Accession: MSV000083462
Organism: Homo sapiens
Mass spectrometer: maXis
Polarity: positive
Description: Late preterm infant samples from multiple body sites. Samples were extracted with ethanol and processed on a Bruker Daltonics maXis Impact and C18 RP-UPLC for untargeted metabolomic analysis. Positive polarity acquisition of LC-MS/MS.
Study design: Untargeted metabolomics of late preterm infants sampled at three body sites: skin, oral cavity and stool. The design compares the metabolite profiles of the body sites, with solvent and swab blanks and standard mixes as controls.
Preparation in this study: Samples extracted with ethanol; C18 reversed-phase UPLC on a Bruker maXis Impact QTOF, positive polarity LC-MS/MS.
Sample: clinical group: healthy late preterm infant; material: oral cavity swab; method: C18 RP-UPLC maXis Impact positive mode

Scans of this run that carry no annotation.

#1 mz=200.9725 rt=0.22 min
m/e	I(rel)
84.9604	165
105.0081	41
105.0422	41
108.9615	43
113.0102	44
116.9877	78
126.9724	172
128.9705	52
130.0187	67
131.0194	50
132.9639	58
134.9999	114
136.9970	42
144.9846	254
145.9840	46
146.9823	43
153.0102	277
155.0078	73
162.9938	999
163.9951	246
164.9900	162
178.9714	41
181.0050	155
190.9880	198
192.9848	60

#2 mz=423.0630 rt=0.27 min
m/e	I(rel)
173.0298	47
185.0421	69
203.0517	196
365.1050	999
366.1088	186

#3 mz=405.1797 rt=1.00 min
m/e	I(rel)
181.0509	69
199.0639	394
217.0745	999
218.0814	77
227.0614	75
235.0851	276
245.0703	640
246.0777	58
263.0798	380
277.0944	40

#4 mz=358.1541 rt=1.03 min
m/e	I(rel)
105.0338	144
114.0916	49
151.0731	46
160.0818	57
163.0752	91
181.0531	125
183.1001	62
197.0476	47
199.0646	441
199.1149	73
207.0992	44
215.0594	74
216.0530	77
217.0753	999
218.0791	103
227.0590	86
234.0634	44
235.0852	315
245.0697	701
263.0795	244

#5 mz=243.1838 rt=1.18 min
m/e	I(rel)
79.0571	55
81.0706	251
84.0813	238
84.9615	67
91.0539	50
101.0240	99
102.0914	999
103.0951	103
109.0661	96
111.0454	59
123.1197	232
124.1199	53
127.0077	87
128.1091	74
140.0479	401
145.0174	90
145.0505	670
146.0497	61
153.0563	70
162.0746	65
163.0239	82
180.0355	73
181.0486	256
193.1387	75
202.1070	535
203.1113	87
215.0586	50

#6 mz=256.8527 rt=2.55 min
m/e	I(rel)
105.0359	42
105.0718	271
133.0660	338
134.0686	42
137.0607	999
138.0643	137
143.0956	89
145.0509	92
163.0766	74
165.0909	166
202.1072	79
245.1488	56

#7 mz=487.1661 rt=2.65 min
m/e	I(rel)
209.0799	509
210.0831	42
299.1485	71
301.0750	999
302.0770	140
303.0707	47

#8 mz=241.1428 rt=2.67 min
m/e	I(rel)
81.0700	43
105.0372	130
111.0327	84
126.0562	999
127.0590	53
241.1417	147

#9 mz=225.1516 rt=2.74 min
m/e	I(rel)
91.0567	42
95.0603	120
95.0881	44
96.0697	369
105.0349	123
109.0769	133
111.0920	100
119.0879	65
121.0694	46
123.0827	57
149.0600	59
149.0947	60
167.0372	47
179.1555	279
180.1568	65
207.1505	999
208.1546	117

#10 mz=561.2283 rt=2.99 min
m/e	I(rel)
213.0458	89
231.0566	386
249.0670	751
250.0707	60
387.1372	999
388.1406	168
405.1493	58

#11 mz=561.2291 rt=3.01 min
m/e	I(rel)
213.0438	162
231.0558	568
232.0611	42
249.0673	999
250.0723	63
267.0789	41
277.0701	211
289.0650	55
307.1200	49
309.1364	42
311.1498	57
337.1075	170
387.1361	858
388.1416	102
389.1519	116
405.1553	55

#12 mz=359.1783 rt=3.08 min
m/e	I(rel)
105.0371	101
137.0610	112
151.0767	50
161.0622	86
163.0778	166
181.0578	86
189.0950	110
199.0674	233
215.0617	106
217.0771	788
218.0799	56
233.0734	173
235.0885	999
236.0921	70
253.0968	43

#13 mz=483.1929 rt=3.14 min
m/e	I(rel)
151.0414	47
159.0811	41
167.0726	56
175.0767	81
187.0762	79
190.0648	42
192.0824	46
205.0889	390
206.0928	56
207.1036	230
219.1070	63
225.0915	46
231.1053	42
267.1598	80
281.1398	42
303.1254	53
481.2689	999

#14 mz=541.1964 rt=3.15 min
m/e	I(rel)
181.0517	97
195.1057	56
234.0881	85
235.0972	46
267.0884	75
267.1598	58
281.1399	431
282.1477	56
283.1221	51
283.1557	193
285.0706	48
295.1555	63
297.1188	47
297.1730	48
299.1498	119
301.0627	46
301.0946	45
321.1357	46
323.1452	51
329.0879	262
337.1045	110
397.1546	68
479.1913	132
481.2021	51
523.2830	118
524.2809	52
539.2823	233
541.1966	999

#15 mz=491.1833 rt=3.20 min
m/e	I(rel)
99.0465	116
103.0413	120
127.0398	304
145.0527	115
147.0445	82
151.0401	69
153.0575	318
154.0649	100
181.0518	132
185.0835	999
186.0847	123
199.0790	71
211.0777	100
216.1252	160
233.0815	73
247.0959	283
251.0996	85
251.1297	192
261.1130	184
265.1106	101
265.1437	436
267.1597	450
277.1275	143
279.1259	89
281.1363	76
291.1209	107
293.1049	69
295.1398	85

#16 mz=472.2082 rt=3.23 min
m/e	I(rel)
158.0855	43
171.0935	47
181.0508	20
225.1048	27
362.2389	19
390.2345	64
408.2466	48
426.2026	33
454.1970	423
455.2006	126
456.1946	26
472.2079	999

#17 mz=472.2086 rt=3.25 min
m/e	I(rel)
171.0968	60
181.0531	48
191.0864	67
211.1349	121
225.1083	49
229.0809	84
233.0811	81
246.1719	39
247.0886	135
249.1166	79
251.1294	192
257.0740	62
261.1133	85
265.1093	104
265.1392	75
275.0850	195
283.1588	44
293.0959	111
390.2333	78
398.1327	57
454.1978	404
455.1950	168
456.1952	55
469.2013	92
469.2516	101
470.2039	60
470.2491	62
472.2099	999

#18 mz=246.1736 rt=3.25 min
m/e	I(rel)
115.0564	270
116.0648	240
125.0615	239
128.0640	448
129.0720	999
131.0886	343
141.0718	581
142.0800	298
144.0591	634
145.0666	307
146.0735	181
155.0623	177
157.0669	612
158.0758	260
159.0831	972
161.0631	235
170.0751	339
171.0467	232
171.0825	276
173.0626	189
174.0709	217
175.0785	189
187.0767	353
189.0566	289
189.0925	178
203.0746	430
204.0814	617
231.1018	174

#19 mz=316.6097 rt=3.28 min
m/e	I(rel)
98.9774	142
99.0457	62
102.0947	44
105.0350	362
107.0885	43
110.9769	87
116.9878	114
128.9894	53
131.0877	50
146.9981	59
149.0617	999
149.0985	45
150.0638	68
151.0394	52
159.0829	141
167.0736	199
173.0610	48
181.0528	240
181.0877	59
187.0785	132
189.0921	69
202.1093	53
214.0174	71
219.1066	74
232.0267	80
247.0550	66
249.1161	207
265.1451	46

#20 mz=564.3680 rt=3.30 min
m/e	I(rel)
87.0465	69
89.0622	580
131.0722	40
133.0883	999
134.0916	77
175.0988	49
177.1147	385
221.1419	77
547.3420	194
548.3456	54

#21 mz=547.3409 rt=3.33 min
m/e	I(rel)
89.0607	148
133.0882	287
151.0394	77
181.0499	53
227.1680	54
245.0741	116
263.0841	172
265.1439	57
267.1608	999
268.1636	106
285.1352	73
287.1263	49
289.1479	50
291.1271	57
299.0938	49
301.1010	289
301.1381	85
302.1055	47
303.0871	58
305.1401	175
307.1562	489
308.1606	61
317.1060	48
319.1112	656
320.1134	81
329.1332	48
337.1077	321
545.2734	185

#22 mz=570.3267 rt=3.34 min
m/e	I(rel)
123.0448	91
181.0549	115
181.0889	95
189.0929	104
219.1044	235
249.1179	300
250.1198	97
267.1605	999
268.1666	208
299.0982	81
301.1359	437
307.1604	80
317.1400	80
319.1470	74
323.1530	480
324.1499	87
325.1667	314
325.2053	75
326.1700	88
329.1320	730
330.1381	80
345.1250	79
361.1665	65
369.0968	66
567.2985	89
567.3674	133
568.3845	63
570.3248	713

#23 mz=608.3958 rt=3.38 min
m/e	I(rel)
87.0472	59
89.0622	572
131.0726	50
133.0886	999
134.0904	76
177.1151	419
221.1422	81
267.1600	145
591.3687	213
592.3735	55
608.3919	85

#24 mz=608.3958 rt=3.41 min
m/e	I(rel)
89.0621	300
103.0410	60
133.0883	347
177.1163	141
181.0537	49
267.1616	999
268.1613	96
285.1401	75
301.1357	46
319.1142	70
325.2010	47
347.1512	46
349.1640	44
363.1474	122
365.1555	73
365.1922	48
367.1795	123
367.2158	141
369.2256	44
591.3729	45

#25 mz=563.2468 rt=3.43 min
m/e	I(rel)
245.0733	118
263.0841	255
301.1010	347
302.1040	45
319.1115	999
320.1155	138
563.2475	64

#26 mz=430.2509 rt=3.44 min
m/e	I(rel)
81.0713	41
99.0452	59
102.0924	41
115.0415	178
123.1190	221
159.0680	303
160.0712	44
167.0739	43
216.1263	999
217.1295	138
227.0625	49
240.0867	45
242.1422	76
245.0747	117
263.0850	83
301.0997	83
301.1371	56
319.1112	126
430.2531	100

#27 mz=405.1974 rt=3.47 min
m/e	I(rel)
103.0560	40
107.0497	49
133.0676	88
149.0630	68
151.0789	68
152.0476	49
161.0627	62
163.0795	110
165.0936	40
167.0733	999
168.0754	80
179.0807	42
181.0520	71
181.0927	57
193.0915	130
201.0981	41
229.0798	64
233.0822	55
247.0876	100
248.0832	46
289.0995	43
405.2000	102

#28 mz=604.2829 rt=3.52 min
m/e	I(rel)
227.0630	58
245.0741	240
263.0847	579
264.0879	57
415.1714	999
416.1750	199
417.1752	43
433.1823	54

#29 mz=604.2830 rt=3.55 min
m/e	I(rel)
181.0538	65
227.0646	76
245.0737	335
263.0849	939
264.0875	95
281.0936	75
307.1576	121
415.1713	999
416.1746	215
417.1794	57
433.1816	58

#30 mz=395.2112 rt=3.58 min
m/e	I(rel)
95.0851	39
113.0623	38
133.0844	40
137.0633	48
139.0796	39
149.0643	38
149.0987	48
151.0430	48
153.0927	36
178.0641	76
179.0720	39
201.1324	41
202.1140	43
207.1058	39
215.0623	40
229.0761	42
245.0719	91
265.1476	43
299.1265	38
351.1915	39
376.2130	133
377.1799	45
377.2150	49
379.2238	47
393.1946	264
393.2311	91
395.2116	999

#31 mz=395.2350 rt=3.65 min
m/e	I(rel)
80.0567	71
87.0477	120
89.0625	999
90.0662	55
102.0687	76
105.0371	62
107.0515	45
107.0743	78
124.0833	93
131.0724	46
133.0884	515
134.0929	43
137.0996	43
144.0775	43
151.0414	43
151.1161	49
163.0766	49
177.1144	215
179.1201	46
191.1088	45
225.0744	47
247.0897	63
262.1574	78
263.1249	50
265.0751	54
351.1886	48
377.2045	44
393.1970	203

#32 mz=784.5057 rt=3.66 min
m/e	I(rel)
87.0465	50
89.0621	517
131.0717	88
133.0891	999
134.0929	57
175.1016	58
177.1158	540
178.1182	74
181.0518	54
221.1438	121
301.1064	48
309.1980	65
311.1508	44
353.1092	44
353.2227	51
381.0674	73
395.1242	43
423.2009	43
439.2368	53
465.2183	55
469.2869	52
496.1947	65
496.7009	49
499.2045	247
500.2041	52
767.4741	254
768.4742	62
784.5019	283

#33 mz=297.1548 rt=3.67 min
m/e	I(rel)
93.0727	63
105.0371	63
105.0718	206
107.0521	600
107.0879	70
111.0837	40
123.0833	51
133.0680	999
133.1069	54
134.0723	88
135.0848	94
149.0974	52
159.1201	87
177.0949	43
179.0040	96
197.0157	131
215.0266	205
229.0813	51

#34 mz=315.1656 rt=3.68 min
m/e	I(rel)
105.0367	182
105.0729	95
107.0519	999
108.0557	106
133.0678	667
134.0704	85
149.0631	459

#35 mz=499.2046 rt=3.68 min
m/e	I(rel)
105.0363	118
133.0711	64
149.0652	144
151.0431	79
179.0075	123
181.0535	129
197.0199	128
198.0214	103
215.0259	318
216.0299	124
230.0760	111
233.0839	363
259.0672	95
267.0609	497
267.0949	72
268.0631	147
283.0330	140
285.0707	848
286.0770	237
287.0256	96
289.0633	118
291.1266	255
293.1434	174
303.0350	72
304.0429	165
305.0347	423
497.2817	103
499.2056	999

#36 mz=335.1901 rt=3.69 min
m/e	I(rel)
105.0364	636
106.0399	57
145.0205	62
149.0630	170
160.9945	68
163.0316	180
179.0059	148
181.0421	128
197.0164	283
207.0584	141
215.0272	454
225.0690	98
230.0752	999
231.0772	50
249.0491	63
267.0597	299
285.0706	469
286.0739	65

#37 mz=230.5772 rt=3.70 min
m/e	I(rel)
77.0413	68
95.0520	100
105.0368	999
106.0402	112
149.0634	478
150.0670	64
160.9956	116
163.0313	47
179.0057	269
197.0165	493
198.0199	41
215.0276	702
216.0316	55

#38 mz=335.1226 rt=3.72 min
m/e	I(rel)
105.0365	909
106.0403	72
145.0210	84
149.0632	209
160.9949	87
163.0319	201
179.0060	211
181.0426	163
197.0169	388
207.0588	152
215.0279	635
216.0305	51
225.0700	102
230.0756	999
231.0781	45
233.0386	44
249.0496	54
267.0603	340
268.0638	41
285.0712	537
286.0743	60

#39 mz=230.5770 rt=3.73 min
m/e	I(rel)
77.0418	88
95.0521	124
105.0369	999
106.0400	78
119.0048	43
149.0633	461
150.0671	74
160.9955	134
163.0323	45
179.0058	292
181.0431	45
197.0164	559
198.0200	56
215.0276	947
216.0322	72

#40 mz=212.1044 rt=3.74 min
m/e	I(rel)
77.0415	60
95.0517	111
105.0368	999
106.0397	91
149.0632	482
150.0667	59

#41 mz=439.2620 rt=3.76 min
m/e	I(rel)
89.0629	220
102.0708	41
124.0856	44
133.0887	227
134.0923	42
177.1161	95
231.1039	57
233.0833	999
283.0343	77
437.2589	156

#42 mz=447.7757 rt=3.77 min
m/e	I(rel)
89.0627	622
102.0705	110
105.0367	155
133.0881	999
149.0640	134
151.0434	165
177.1156	420
181.0512	82
183.0834	95
196.0867	169
207.0585	141
218.1043	104
221.1418	110
227.1059	83
233.0812	519
234.0867	319
235.0913	151
235.1375	85
240.1168	210
247.0920	99
251.0809	261
262.1300	117
277.0995	193
303.1201	99
403.2130	98
425.2333	409
425.7344	108
445.2508	86

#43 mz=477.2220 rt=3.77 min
m/e	I(rel)
149.0616	253
151.0422	706
199.0807	140
211.0808	216
213.0956	119
215.0229	129
223.0800	342
233.0838	669
234.0872	142
237.0956	317
238.1001	241
247.0919	147
251.1108	241
261.1338	258
265.1171	101
265.1467	880
266.1482	163
267.0657	120
267.1268	605
267.1613	511
277.1016	116
279.1420	969
280.1449	314
283.0343	113
285.0682	181
297.1544	999
298.1594	160
447.2438	132

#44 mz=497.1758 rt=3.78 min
m/e	I(rel)
125.0621	56
151.0426	999
152.0456	98
153.0576	107
169.0532	108
185.0845	272
289.1456	60
295.0891	65
301.1025	52
302.1046	42

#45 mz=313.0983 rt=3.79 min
m/e	I(rel)
81.0745	50
105.0361	472
109.0685	56
113.0635	58
121.0695	48
125.0627	104
127.0797	41
145.1056	55
149.0631	999
150.0655	48
151.0448	141
155.1116	51
191.1099	55
212.9907	46
215.0255	55
301.1034	67
311.1547	47
311.1890	46

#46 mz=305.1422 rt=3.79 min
m/e	I(rel)
103.0454	59
105.0357	250
107.0891	68
109.1036	57
111.0830	62
123.0841	59
133.1040	64
135.0844	77
141.0949	64
149.0981	72
151.0497	68
163.1174	175
165.0946	72
181.1263	123
187.1140	62
197.0198	67
211.0633	62
215.0264	118
219.0991	73
229.0777	64
231.0591	74
233.0787	61
247.0912	166
257.1130	66
283.0939	60
301.1030	196
303.1237	99
305.1424	999

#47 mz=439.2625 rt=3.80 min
m/e	I(rel)
105.0363	68
133.0879	41
149.0610	75
211.1382	63
231.1037	142
233.0833	999
239.0022	41
257.1108	43
283.0320	83
283.0933	59
301.1020	298
319.1100	71
419.2477	75
437.2603	644

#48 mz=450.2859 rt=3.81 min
m/e	I(rel)
73.0289	182
80.0575	306
87.0472	154
89.0625	999
102.0702	151
105.0385	89
124.0838	203
133.0892	805
149.0171	83
155.1022	66
163.0797	62
163.1163	59
177.1177	380
181.0526	58
191.0262	70
197.0191	72
215.0305	147
233.0824	206
235.0976	131
237.1133	97
243.0980	67
251.1694	69
285.0732	123
289.1085	118
433.2661	80
434.2635	103
435.2408	87
447.2665	68

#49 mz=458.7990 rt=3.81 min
m/e	I(rel)
73.0314	62
80.0572	64
87.0473	126
89.0618	567
102.0701	131
111.0746	60
124.0833	88
133.0891	999
134.0934	53
144.0819	93
177.1157	231
204.0471	45
221.1413	43
233.0842	376
245.0764	40
247.0641	54
247.1389	42
251.1327	67
251.1671	420
261.0501	50
261.1088	44
267.0603	42
299.0696	62
301.1053	60
317.0744	51
457.2502	90

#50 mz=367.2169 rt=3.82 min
m/e	I(rel)
99.0470	32
105.0366	39
107.0503	27
119.0885	31
123.0837	29
125.0640	28
133.0663	29
149.1000	36
151.0785	27
167.0715	81
233.1157	35
247.0884	30
249.1512	39
251.1301	648
252.1307	63
263.0880	26
265.1460	26
291.1602	33
293.1449	96
309.1761	56
349.2061	258
350.2094	47
365.1618	59
365.2003	306
367.2166	999

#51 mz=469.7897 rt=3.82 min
m/e	I(rel)
89.0623	752
102.0719	168
131.0764	115
131.0884	164
133.0892	951
139.0820	97
144.0798	271
166.0934	90
177.1157	678
188.1061	109
196.0900	126
218.1026	166
221.1428	101
233.0800	302
240.1113	134
251.0866	170
257.0743	105
261.1155	552
262.1312	171
263.0943	118
277.0970	88
321.1227	118
351.1606	86
447.2420	160
447.7419	92
449.2272	101
467.2667	999
468.2702	271
